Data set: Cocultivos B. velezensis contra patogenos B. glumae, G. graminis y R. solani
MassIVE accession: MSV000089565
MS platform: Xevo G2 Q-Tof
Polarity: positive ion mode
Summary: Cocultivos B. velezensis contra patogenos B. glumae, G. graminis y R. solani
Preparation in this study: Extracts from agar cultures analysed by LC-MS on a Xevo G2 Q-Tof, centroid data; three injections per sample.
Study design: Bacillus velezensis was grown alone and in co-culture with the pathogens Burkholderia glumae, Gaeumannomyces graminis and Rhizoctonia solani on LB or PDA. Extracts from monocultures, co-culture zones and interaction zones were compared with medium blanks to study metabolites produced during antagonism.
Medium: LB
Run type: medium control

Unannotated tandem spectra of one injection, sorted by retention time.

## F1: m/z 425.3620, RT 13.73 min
mass = np.array([425.3636,133.0512,149.0480,165.0931,81.0727,205.1239,134.0501,203.1097,135.1227,136.0925,225.0473,137.1012,96.0858,133.1098,150.0501,157.0701,194.0052,93.0751])
height = np.array([999,763,285,285,78,69,62,61,58,57,49,45,41,38,37,34,33,30])

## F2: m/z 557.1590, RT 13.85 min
mass = np.array([557.1538,283.0588,211.0286,270.0033,209.0326,284.0522,282.0578,269.0000,174.1313])
height = np.array([999,11,11,11,8,7,7,7,5])

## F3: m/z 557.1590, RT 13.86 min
mass = np.array([557.1559,282.0579,207.0329,284.0573,270.0005,209.0358,208.0360,269.0148,221.0833,285.0500,266.9910,174.0506,223.0894,283.0357,266.0158,252.9924,396.2189,73.0442])
height = np.array([999,28,23,18,16,15,15,11,10,10,8,8,8,7,7,7,7,7])

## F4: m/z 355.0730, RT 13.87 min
mass = np.array([250.9708,73.0484,266.9988,251.9720,222.9389,116.0564,88.0249,268.0041,252.9671,255.9520,339.2390,178.9746,269.0502,252.9507,206.9978,270.9720,222.9247,116.0727])
height = np.array([999,810,749,563,300,280,274,239,204,164,115,113,106,95,90,90,80,68])

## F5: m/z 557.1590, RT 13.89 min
mass = np.array([557.1548,208.0336,344.0134,379.2153,209.0352,207.0401,283.0494,363.1815,282.0393,88.0787,93.0600,267.0039,272.0620,371.2621,174.1301,199.1376,211.0324,494.3346])
height = np.array([999,28,24,24,23,19,19,16,16,14,13,13,10,10,10,10,9,9])

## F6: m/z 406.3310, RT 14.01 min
mass = np.array([284.3002,361.3282,368.0459,94.0817,88.0828,153.8634,163.0519,279.8831,266.7403,117.0634,202.2073,189.9885,363.2387,138.1327,217.1870,107.0954,367.3864,135.0820])
height = np.array([999,182,156,133,128,83,73,63,56,55,55,53,53,51,51,50,50,45])

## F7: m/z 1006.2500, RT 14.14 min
mass = np.array([1006.2471,1004.2474])
height = np.array([999,24])

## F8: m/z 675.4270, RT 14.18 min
mass = np.array([675.4278,541.3482,263.1364,419.1747,153.0556])
height = np.array([999,17,7,7,6])

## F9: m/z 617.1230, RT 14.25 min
mass = np.array([617.1232,570.4229,319.2223,571.4644,150.0395,198.0564,368.1053,494.4247,310.1277,406.1849,175.1450,222.9389,475.3142,614.4614,133.1117,194.1496,88.0733,155.0738])
height = np.array([999,64,14,14,13,13,11,10,10,10,9,9,9,9,8,8,8,8])

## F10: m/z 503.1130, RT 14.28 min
mass = np.array([281.0546,147.0684,265.0230,326.9693,283.0503,282.0545,248.9911,149.0459,73.0498,221.0889,327.9669,148.0701,249.9803,149.0632,266.0222,341.0287,328.9719,324.9892])
height = np.array([999,667,429,284,225,195,163,125,121,79,78,57,46,38,37,27,26,26])

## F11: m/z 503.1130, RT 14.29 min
mass = np.array([281.0553,147.0680,265.0216,326.9720,248.9926,149.0491,282.0556,73.0484,283.0490,327.9713,221.0892,266.0214,148.0692,267.0269,131.0376,207.0370,328.9675,324.9935])
height = np.array([999,688,473,274,206,179,178,159,112,97,89,84,74,55,45,44,34,32])

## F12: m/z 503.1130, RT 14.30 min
mass = np.array([281.0548,147.0684,326.9695,265.0256,282.0564,149.0507,248.9908,327.9743,73.0486,221.0886,283.0517,266.0243,249.9925,148.0690,250.9916,328.9713,267.0218,150.0466])
height = np.array([999,639,326,284,217,210,187,111,104,97,95,92,70,46,38,30,27,26])
